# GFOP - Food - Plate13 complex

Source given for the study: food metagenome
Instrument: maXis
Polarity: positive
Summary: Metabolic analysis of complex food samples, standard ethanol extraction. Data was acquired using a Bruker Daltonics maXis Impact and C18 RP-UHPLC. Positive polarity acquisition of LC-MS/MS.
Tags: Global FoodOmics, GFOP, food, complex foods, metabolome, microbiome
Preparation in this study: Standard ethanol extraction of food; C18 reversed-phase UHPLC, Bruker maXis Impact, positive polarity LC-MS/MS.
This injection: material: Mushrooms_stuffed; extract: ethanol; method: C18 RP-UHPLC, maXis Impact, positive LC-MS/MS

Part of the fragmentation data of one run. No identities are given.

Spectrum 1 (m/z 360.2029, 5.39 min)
mzs: [179.0471, 246.1327, 247.1371, 360.2023]
intensities: [5, 73, 15, 100]

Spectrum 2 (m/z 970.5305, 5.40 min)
mzs: [70.0666, 199.1107, 217.1380, 227.1085, 245.1297, 265.1588, 326.1786, 327.1803, 471.2368, 491.2595, 492.2651, 570.3058, 735.3823, 736.4045, 806.4251, 807.4293, 837.9564, 970.5202]
intensities: [12, 20, 9, 67, 10, 17, 34, 12, 22, 100, 22, 9, 23, 15, 12, 9, 10, 16]

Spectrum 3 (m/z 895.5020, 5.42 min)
mzs: [199.1108, 217.1383, 226.1239, 227.1083, 265.1598, 326.1797, 327.1798, 355.1691, 454.2408, 491.2629, 492.2610, 567.3282, 624.3502, 735.3844, 737.4325, 806.4245, 807.4290, 884.5085]
intensities: [22, 23, 30, 100, 31, 64, 24, 52, 43, 86, 27, 29, 26, 34, 23, 48, 28, 27]

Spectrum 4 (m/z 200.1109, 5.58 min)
mzs: [106.0675, 107.0755, 108.0466, 109.0542, 110.0571, 185.0876, 200.1115]
intensities: [14, 11, 15, 100, 4, 6, 31]

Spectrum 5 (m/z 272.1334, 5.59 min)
mzs: [98.0616, 115.0561, 135.0468, 136.0501, 137.0853, 143.0514, 144.0560, 159.0473, 171.0455, 173.0624, 201.0587, 202.0630, 272.1340]
intensities: [5, 25, 45, 8, 7, 33, 4, 10, 20, 12, 100, 12, 17]

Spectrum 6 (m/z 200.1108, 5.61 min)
mzs: [106.0670, 107.0747, 108.0461, 109.0540, 110.0573, 185.0865, 200.1104]
intensities: [18, 12, 19, 100, 5, 7, 27]

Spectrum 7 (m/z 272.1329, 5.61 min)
mzs: [115.0549, 117.0735, 135.0458, 136.0500, 143.0523, 159.0480, 171.0468, 173.0643, 201.0580, 202.0631, 213.1086, 272.1321]
intensities: [22, 4, 57, 5, 31, 11, 26, 10, 100, 11, 5, 12]

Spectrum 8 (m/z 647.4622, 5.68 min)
mzs: [317.2157, 335.2259, 336.2303]
intensities: [13, 100, 23]

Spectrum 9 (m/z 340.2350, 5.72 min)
mzs: [126.0270, 168.0886, 185.0995, 240.2358, 254.1951, 255.1986, 340.2345]
intensities: [5, 5, 10, 6, 97, 22, 100]

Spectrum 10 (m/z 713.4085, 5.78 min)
mzs: [120.0829, 166.0900, 169.0997, 199.1124, 227.1071, 228.1094, 233.1688, 245.1322, 261.1648, 262.1682, 265.1606, 326.1755, 360.2344, 374.2500, 471.2325, 491.2601, 521.3259, 691.4285]
intensities: [53, 36, 10, 22, 69, 10, 59, 18, 100, 12, 26, 41, 16, 46, 16, 40, 24, 18]

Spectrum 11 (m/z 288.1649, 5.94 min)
mzs: [135.0460, 136.0501, 138.0937, 288.1654]
intensities: [100, 9, 27, 42]

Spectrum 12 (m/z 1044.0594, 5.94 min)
mzs: [199.1110, 217.1377, 227.1063, 245.1348, 265.1585, 326.1755, 327.1777, 471.2318, 472.2388, 473.2473, 491.2601, 492.2627, 570.2974, 641.3442, 735.3848, 736.3890, 806.4227, 1034.5468]
intensities: [18, 14, 73, 18, 17, 58, 16, 39, 15, 14, 100, 33, 17, 19, 47, 16, 29, 14]

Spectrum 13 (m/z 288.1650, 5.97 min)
mzs: [135.0464, 136.0498, 138.0940, 288.1650]
intensities: [100, 7, 30, 27]

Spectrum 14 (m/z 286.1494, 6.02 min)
mzs: [115.0563, 135.0464, 143.0516, 159.0465, 171.0472, 173.0629, 201.0584, 202.0615, 286.1493]
intensities: [18, 32, 20, 5, 20, 8, 100, 11, 16]

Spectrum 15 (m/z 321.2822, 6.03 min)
mzs: [127.0744, 139.0734, 209.1537, 210.1598, 321.2830]
intensities: [4, 6, 100, 10, 12]

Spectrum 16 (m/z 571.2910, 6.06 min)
mzs: [201.0584, 286.1491, 287.1510]
intensities: [24, 100, 19]

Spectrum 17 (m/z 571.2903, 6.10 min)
mzs: [201.0582, 286.1492, 287.1523]
intensities: [25, 100, 19]

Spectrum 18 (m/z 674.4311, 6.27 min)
mzs: [186.0731, 201.0971, 245.0875, 246.0923]
intensities: [4, 12, 100, 20]

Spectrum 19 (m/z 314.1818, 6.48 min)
mzs: [103.0554, 131.0518, 132.0532, 135.0462, 138.0932, 149.0604, 161.0616, 162.0674, 314.1772]
intensities: [22, 100, 6, 12, 18, 12, 36, 5, 13]

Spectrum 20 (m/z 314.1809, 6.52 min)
mzs: [103.0555, 105.0352, 112.0761, 126.0273, 131.0511, 132.0549, 138.0933, 141.0725, 149.0624, 150.0650, 161.0625, 169.0687, 170.0747, 185.1033, 197.0655, 199.0780, 227.0737, 314.1825]
intensities: [17, 23, 9, 7, 100, 7, 13, 54, 59, 7, 27, 59, 9, 12, 16, 14, 31, 10]

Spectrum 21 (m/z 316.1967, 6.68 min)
mzs: [86.0977, 112.0773, 135.0466, 136.0501, 149.0620, 168.1414, 187.0812, 194.1571, 213.0945, 316.1963]
intensities: [6, 15, 100, 9, 6, 8, 5, 8, 5, 11]

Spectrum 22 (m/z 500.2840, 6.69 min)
mzs: [120.9679, 146.0003, 164.0106, 195.0052, 196.1750, 337.2085, 337.2803, 338.2816, 359.2630, 417.1799, 457.2429, 458.2462, 473.2060, 474.2036, 500.2867]
intensities: [46, 4, 42, 10, 7, 8, 100, 31, 8, 4, 50, 12, 17, 11, 16]

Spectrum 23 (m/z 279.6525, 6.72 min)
mzs: [86.0983, 104.1092, 112.9926, 125.0025, 128.9861, 136.9328, 149.0161, 154.9449, 162.9483, 166.0660, 172.9538, 180.9588, 181.0295, 184.0766, 190.9675, 198.9710, 216.9813, 240.1053]
intensities: [18, 18, 10, 66, 8, 13, 9, 21, 10, 14, 13, 13, 24, 100, 15, 22, 19, 32]

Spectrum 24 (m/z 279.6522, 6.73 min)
mzs: [86.0978, 104.1090, 125.0010, 128.9887, 136.9330, 139.0331, 146.9997, 154.9450, 162.9510, 166.0650, 172.9551, 180.9608, 181.0300, 184.0763, 190.9666, 198.9721, 216.9803, 240.1033]
intensities: [14, 25, 59, 8, 20, 9, 7, 15, 14, 9, 16, 19, 16, 100, 10, 20, 13, 34]

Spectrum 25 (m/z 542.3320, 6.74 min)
mzs: [86.0983, 95.0864, 146.9846, 164.9963, 184.0784, 240.1044, 337.2806, 338.2835, 359.2645, 483.2584, 484.2607, 542.3315]
intensities: [8, 5, 100, 6, 13, 6, 78, 17, 8, 67, 17, 26]

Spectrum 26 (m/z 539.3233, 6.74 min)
mzs: [86.0979, 104.1093, 146.9839, 164.9946, 184.0749, 240.1041, 337.2123, 337.2802, 338.2850, 359.2608, 483.2571, 484.2613, 539.3261]
intensities: [6, 8, 100, 7, 5, 6, 4, 63, 10, 5, 56, 9, 4]

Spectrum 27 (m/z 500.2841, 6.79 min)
mzs: [120.9659, 195.0064, 337.2796, 338.2846, 359.2644, 377.2707, 439.2292, 457.2410, 458.2431, 459.2442, 473.2066, 474.2095, 500.2864]
intensities: [4, 13, 26, 7, 5, 7, 14, 100, 25, 5, 29, 9, 10]

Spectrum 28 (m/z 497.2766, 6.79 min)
mzs: [120.9690, 195.0057, 337.2807, 338.2848, 377.2747, 439.2292, 455.1970, 457.2404, 458.2460, 473.2061, 474.2080]
intensities: [6, 12, 20, 5, 5, 11, 5, 100, 12, 29, 6]

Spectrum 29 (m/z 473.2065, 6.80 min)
mzs: [95.0889, 98.9891, 135.1246, 154.9449, 155.0128, 173.0179, 263.2406, 306.2821, 337.2801, 473.2018]
intensities: [5, 4, 4, 5, 5, 5, 5, 26, 100, 12]

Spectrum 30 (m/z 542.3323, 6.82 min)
mzs: [104.1090, 146.9844, 337.2801, 338.2840, 483.2572, 484.2611, 502.3391, 542.3318]
intensities: [28, 19, 12, 4, 100, 26, 4, 19]

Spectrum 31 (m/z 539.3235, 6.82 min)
mzs: [104.1086, 146.9845, 184.0764, 337.2130, 337.2807, 473.2067, 483.2573, 484.2607, 502.3384, 509.7864, 539.3267]
intensities: [38, 16, 6, 5, 15, 7, 100, 15, 10, 5, 6]

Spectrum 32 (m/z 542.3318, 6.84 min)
mzs: [86.0982, 104.1091, 146.9846, 184.0762, 337.2802, 473.2046, 483.2573, 484.2610, 485.2647, 502.3380, 542.3323]
intensities: [5, 30, 20, 8, 14, 4, 100, 26, 4, 5, 16]

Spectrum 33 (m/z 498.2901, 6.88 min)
mzs: [88.0412, 98.9856, 155.0124, 173.0247, 184.0769, 239.2430, 313.2790, 314.2833, 326.2742]
intensities: [8, 7, 13, 15, 16, 6, 100, 26, 17]

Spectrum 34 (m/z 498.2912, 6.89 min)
mzs: [88.0406, 125.0029, 155.0139, 184.0767, 185.0818, 239.2439, 313.2793, 314.2832, 326.2748]
intensities: [5, 6, 8, 100, 7, 6, 42, 12, 9]

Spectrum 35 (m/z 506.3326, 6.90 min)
mzs: [70.0687, 72.0831, 109.1025, 170.0600, 184.0747, 337.2790, 338.2819, 506.3279]
intensities: [5, 13, 8, 8, 25, 100, 29, 7]

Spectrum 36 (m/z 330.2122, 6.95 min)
mzs: [72.0823, 98.0614, 105.0315, 135.0462, 136.0518, 149.0627, 208.1724, 330.2120]
intensities: [5, 8, 4, 100, 12, 9, 7, 19]

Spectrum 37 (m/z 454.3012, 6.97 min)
mzs: [155.0117, 282.2838, 313.2794, 314.2822]
intensities: [4, 14, 100, 19]

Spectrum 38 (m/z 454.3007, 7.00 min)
mzs: [173.0253, 282.2847, 283.2866, 313.2779, 314.2816, 315.2794]
intensities: [6, 30, 5, 100, 27, 6]

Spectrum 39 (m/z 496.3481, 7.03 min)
mzs: [104.1089, 125.0022, 184.0764, 185.0797, 496.3488]
intensities: [23, 7, 100, 7, 17]

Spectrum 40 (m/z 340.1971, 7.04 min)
mzs: [103.0554, 112.0774, 113.0799, 131.0508, 132.0551, 135.0486, 138.0914, 150.0935, 151.1007, 152.1036, 161.0631, 164.1087, 178.1272, 179.1338, 180.1410, 195.0854, 314.2175, 340.1996]
intensities: [17, 37, 7, 100, 6, 10, 16, 5, 4, 4, 32, 16, 7, 54, 5, 8, 7, 30]

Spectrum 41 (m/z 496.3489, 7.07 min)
mzs: [184.0766, 236.1530, 237.1557, 480.3792]
intensities: [11, 100, 10, 8]

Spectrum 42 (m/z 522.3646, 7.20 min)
mzs: [86.0980, 104.1088, 125.0021, 184.0766, 185.0786, 504.3517, 522.3629]
intensities: [5, 19, 7, 100, 5, 6, 20]

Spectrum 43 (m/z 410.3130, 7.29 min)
mzs: [296.2408, 324.2741, 325.2773, 410.3123]
intensities: [5, 40, 17, 100]

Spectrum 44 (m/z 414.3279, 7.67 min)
mzs: [85.1023, 89.0603, 105.0468, 121.0672, 122.0695, 133.0869, 135.0814, 147.0818, 165.0928, 166.0958, 177.1151, 209.1199, 227.1350, 247.2086, 248.2144, 271.1584, 272.1589, 291.2351]
intensities: [12, 19, 5, 100, 8, 20, 5, 11, 38, 5, 5, 10, 6, 29, 7, 52, 8, 15]

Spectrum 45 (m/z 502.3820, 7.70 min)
mzs: [89.0620, 121.0648, 133.0873, 147.0820, 149.1028, 165.0933, 209.1220, 247.2143, 291.2357, 292.2334, 337.2054, 359.2185]
intensities: [35, 69, 100, 35, 30, 79, 34, 54, 85, 21, 24, 25]

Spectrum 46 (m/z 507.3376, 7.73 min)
mzs: [133.0902, 177.1151, 467.3188, 468.3232, 507.3372]
intensities: [3, 3, 26, 7, 100]

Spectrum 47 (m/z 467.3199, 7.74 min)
mzs: [89.0613, 133.0882, 177.1145, 283.1803, 464.3142, 465.3041, 467.3199]
intensities: [2, 3, 3, 2, 14, 3, 100]

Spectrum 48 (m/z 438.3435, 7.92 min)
mzs: [87.0461, 324.2739, 352.3055, 353.3102, 438.3431]
intensities: [2, 4, 33, 13, 100]

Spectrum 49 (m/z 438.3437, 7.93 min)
mzs: [87.0449, 324.2715, 325.2832, 352.3030, 353.3084, 438.3438]
intensities: [2, 6, 2, 26, 10, 100]

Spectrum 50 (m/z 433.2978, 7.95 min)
mzs: [352.3065, 433.2998]
intensities: [5, 100]

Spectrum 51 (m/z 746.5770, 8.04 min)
mzs: [89.0622, 131.0735, 133.0875, 134.0935, 175.0972, 177.1141, 184.0758, 221.1457, 265.1693, 265.2615, 353.2187, 547.3391, 548.3467, 603.5336, 746.5771]
intensities: [48, 10, 100, 14, 14, 59, 53, 14, 16, 11, 13, 57, 15, 11, 39]

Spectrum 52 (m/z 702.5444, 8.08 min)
mzs: [89.0614, 133.0887, 175.0981, 177.1145, 184.0753, 221.1379, 222.1458, 265.1686, 459.2925, 503.3123, 504.3132, 563.4240, 702.5399]
intensities: [47, 100, 8, 46, 10, 10, 7, 8, 7, 37, 17, 10, 22]

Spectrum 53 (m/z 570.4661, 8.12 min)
mzs: [89.0614, 131.0723, 133.0877, 134.0912, 177.1148, 221.1402, 283.1806, 327.2081, 371.2341, 372.2366, 373.2366]
intensities: [54, 5, 100, 6, 34, 8, 8, 5, 50, 14, 5]

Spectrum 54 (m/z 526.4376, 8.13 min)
mzs: [89.0607, 133.0869, 134.0940, 177.1146, 178.1178, 221.1384, 239.1545, 283.1797, 327.2062, 328.2105]
intensities: [33, 100, 5, 36, 5, 4, 9, 8, 58, 11]

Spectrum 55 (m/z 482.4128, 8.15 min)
mzs: [89.0607, 107.0708, 133.0869, 177.1158, 184.0702, 195.1240, 239.1505, 283.1795, 284.1827, 337.2103, 355.2220, 480.5663]
intensities: [59, 8, 100, 16, 7, 7, 13, 66, 8, 16, 7, 11]

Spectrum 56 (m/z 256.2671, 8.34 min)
mzs: [88.0759, 102.0940, 116.1097, 130.1252, 256.2673]
intensities: [8, 10, 3, 5, 100]

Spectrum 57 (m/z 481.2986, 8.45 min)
mzs: [355.2294, 356.2343, 373.2390, 481.2994]
intensities: [35, 7, 2, 100]

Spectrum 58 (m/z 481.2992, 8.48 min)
mzs: [355.2295, 356.2332, 481.2996]
intensities: [50, 11, 100]

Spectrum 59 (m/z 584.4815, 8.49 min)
mzs: [89.0617, 133.0858, 177.1140, 283.1749, 371.2312, 372.2393, 420.8234]
intensities: [31, 100, 41, 12, 60, 8, 8]

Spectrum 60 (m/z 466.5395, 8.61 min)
mzs: [352.3091, 448.3028, 466.5415]
intensities: [6, 3, 100]

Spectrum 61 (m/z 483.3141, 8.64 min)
mzs: [357.2438, 358.2478, 375.2603, 480.5548, 481.5601, 483.3144]
intensities: [39, 12, 3, 15, 8, 100]

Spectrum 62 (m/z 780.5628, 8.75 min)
mzs: [146.9834, 184.0749, 465.2400, 575.5136, 576.5100, 597.4944, 598.4924, 721.4810, 722.4967, 778.5440, 780.5607]
intensities: [52, 100, 6, 18, 7, 47, 11, 35, 19, 7, 74]

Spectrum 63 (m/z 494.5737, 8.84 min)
mzs: [492.5584, 494.5727]
intensities: [7, 100]

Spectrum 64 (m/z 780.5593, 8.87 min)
mzs: [146.9828, 184.0758, 239.2422, 478.3332, 575.5124, 576.5093, 597.4943, 598.4915, 721.4846, 722.4883, 780.5579]
intensities: [45, 100, 7, 9, 17, 11, 48, 12, 31, 21, 50]

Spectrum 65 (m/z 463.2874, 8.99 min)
mzs: [242.2843, 355.2286, 356.2342, 357.2394, 373.2402, 463.2863]
intensities: [2, 32, 7, 2, 3, 100]

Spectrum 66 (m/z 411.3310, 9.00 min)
mzs: [145.1037, 158.0773, 173.0969, 174.1040, 175.1131, 176.1209, 184.0765, 191.1087, 192.1126, 201.1343, 213.1308, 215.1409, 227.1431, 269.1902, 393.3195, 394.3292, 411.3285]
intensities: [11, 5, 100, 14, 30, 5, 5, 93, 17, 6, 8, 8, 8, 6, 25, 9, 8]

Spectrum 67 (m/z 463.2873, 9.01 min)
mzs: [355.2284, 356.2327, 373.2375, 463.2876]
intensities: [34, 7, 2, 100]

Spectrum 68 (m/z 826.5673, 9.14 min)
mzs: [184.0755, 185.0769, 639.5103, 640.6065, 641.6122, 764.6009, 765.6076, 766.6028, 808.5524, 809.5509, 823.6779, 824.6762]
intensities: [100, 6, 7, 16, 5, 15, 10, 4, 12, 7, 17, 14]

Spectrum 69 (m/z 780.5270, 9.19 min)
mzs: [146.9834, 175.1479, 179.1459, 184.0754, 303.2351, 304.2368, 306.2843, 337.2804, 359.2625, 360.2610, 423.3497, 575.5088, 597.4900, 639.5043, 640.5098, 641.5073, 721.4854, 722.4949]
intensities: [16, 7, 4, 87, 26, 5, 8, 6, 38, 10, 6, 6, 13, 100, 39, 10, 10, 6]

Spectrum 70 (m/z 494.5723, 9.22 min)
mzs: [270.3085, 380.3336, 381.3413, 492.5493, 494.5714]
intensities: [2, 2, 2, 2, 100]

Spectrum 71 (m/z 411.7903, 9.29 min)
mzs: [86.0974, 123.0790, 125.0004, 135.0789, 179.1425, 184.0749, 303.2334, 305.2571]
intensities: [12, 10, 22, 4, 6, 100, 10, 5]

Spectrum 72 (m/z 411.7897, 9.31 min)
mzs: [104.1095, 125.0015, 135.0832, 135.1171, 179.1471, 184.0753, 185.0798, 249.1859, 303.2378]
intensities: [6, 18, 6, 6, 10, 100, 8, 5, 13]

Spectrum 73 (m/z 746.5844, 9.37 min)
mzs: [259.2445, 263.2420, 272.2630, 276.2719, 277.2622, 282.2816, 294.2825, 295.2876, 306.2809, 548.5085, 566.5174, 567.5283, 603.5422, 604.5453, 605.5541]
intensities: [9, 5, 9, 16, 5, 7, 16, 4, 5, 10, 21, 8, 100, 42, 9]

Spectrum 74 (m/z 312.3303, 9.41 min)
mzs: [88.0778, 130.1240, 242.2863, 310.3117, 312.3294]
intensities: [10, 1, 1, 1, 100]
